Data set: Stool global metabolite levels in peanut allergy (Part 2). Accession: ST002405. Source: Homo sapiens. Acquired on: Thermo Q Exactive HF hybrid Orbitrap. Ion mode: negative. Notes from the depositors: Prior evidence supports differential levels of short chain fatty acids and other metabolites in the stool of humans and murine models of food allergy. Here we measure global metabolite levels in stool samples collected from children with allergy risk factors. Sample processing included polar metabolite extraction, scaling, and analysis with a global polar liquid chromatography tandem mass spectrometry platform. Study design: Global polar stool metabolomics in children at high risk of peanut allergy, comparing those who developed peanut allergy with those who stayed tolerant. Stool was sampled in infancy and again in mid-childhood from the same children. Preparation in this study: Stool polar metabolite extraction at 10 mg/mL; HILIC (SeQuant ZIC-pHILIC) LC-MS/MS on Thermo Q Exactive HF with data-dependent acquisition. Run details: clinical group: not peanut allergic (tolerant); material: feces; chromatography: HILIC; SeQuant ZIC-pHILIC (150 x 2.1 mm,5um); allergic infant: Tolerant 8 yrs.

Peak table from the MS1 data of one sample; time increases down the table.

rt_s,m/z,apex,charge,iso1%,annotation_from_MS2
702,240.051,5.3e6,1,7,
702,173.093,4.1e5,-,-,
703,245.013,3.7e5,-,-,
705,146.045,2.2e8,1,6,
705,102.055,5.1e6,1,1,
705,128.034,4.5e6,1,3,
705,168.027,2.3e6,1,4,
705,315.081,1.7e6,1,7,
705,152.059,7.3e5,-,-,
705,293.099,6.4e5,1,11,
705,110.984,5.3e5,-,-,
705,147.042,4.0e5,-,-,
707,131.034,2.2e7,1,3,
707,146.012,1.1e6,1,12,
708,146.014,1.9e6,1,7,
708,207.050,1.1e6,1,7,
712,174.040,9.5e6,1,4,
712,182.045,3.5e5,-,-,
713,186.040,1.8e7,1,5,
717,116.071,3.0e6,1,2,
717,148.032,1.3e6,-,-,
717,132.057,3.5e5,-,-,
718,132.001,3.7e5,-,-,
720,154.011,5.0e5,-,-,
721,132.029,3.7e7,1,4,
721,265.057,6.3e6,1,6,
723,286.003,2.3e6,-,-,C10H8NO7S-
723,137.040,4.4e5,-,-,
724,239.067,6.9e5,1,8,
725,74.024,2.8e6,1,1,
729,104.034,2.5e6,-,-,
729,204.051,5.5e5,1,7,
730,211.024,1.4e6,1,4,
732,217.083,3.1e6,1,4,
732,247.093,2.3e6,-,-,
736,253.056,5.0e6,1,5,
736,223.061,4.2e5,1,16,
737,131.082,9.6e6,1,3,
737,349.184,2.3e6,1,10,
737,73.028,1.8e6,1,3,
737,116.995,7.9e5,-,-,
737,196.070,7.9e5,1,3,
739,174.088,4.5e7,1,5,
739,117.041,7.8e5,1,6,
741,146.996,6.6e5,-,-,
742,73.028,2.3e6,-,-,
742,174.130,4.2e5,2,12,
743,117.018,1.2e8,1,5,
743,147.029,5.9e7,1,4,
743,129.018,2.9e6,1,3,
743,99.008,7.6e5,-,-,
745,175.024,2.8e6,1,5,
745,146.997,6.1e5,-,-,
746,147.061,6.1e5,-,-,
749,116.996,6.0e5,-,-,
751,122.024,1.7e6,-,-,
754,166.014,6.3e5,1,7,
754,216.135,4.0e5,1,11,
760,163.024,8.6e5,1,3,
764,145.014,6.0e5,1,3,
765,232.028,5.2e6,1,6,
765,116.017,8.7e5,-,-,
765,128.017,4.5e5,1,8,
765,233.078,3.7e5,-,-,
776,225.007,9.7e5,1,3,
776,389.124,7.7e5,1,14,
776,194.058,4.7e5,2,15,
776,111.999,4.0e5,-,-,
777,103.003,3.0e6,1,1,
780,148.991,3.9e5,-,-,
784,193.035,2.2e6,1,3,
785,175.024,1.4e6,1,2,
790,115.003,9.1e5,1,1,
792,133.013,2.3e7,1,4,
797,87.044,4.1e5,-,-,
806,203.067,5.8e5,1,4,
813,152.986,4.3e6,1,2,
813,182.996,2.2e6,1,2,
818,146.045,5.3e5,-,-,
818,117.018,4.3e5,-,-,
830,132.029,7.0e5,1,2,
832,175.035,2.8e6,1,3,
832,225.007,9.0e5,1,4,
834,213.007,8.2e6,1,4,
850,146.045,2.1e6,-,-,
850,117.018,1.3e6,1,1,
863,243.018,5.2e5,1,4,
865,241.002,9.8e5,1,4,
867,154.014,6.0e5,1,3,
886,88.987,3.6e6,1,1,
895,241.002,4.9e5,1,4,
897,96.959,8.9e6,-,-,
897,194.927,1.5e6,-,-,
897,138.970,9.3e5,1,0,
897,118.941,5.7e5,-,-,
897,98.955,3.5e5,-,-,
900,191.019,1.5e6,1,3,
903,189.040,4.3e5,1,4,
919,175.024,8.6e6,1,6,
920,157.014,4.0e5,1,4,
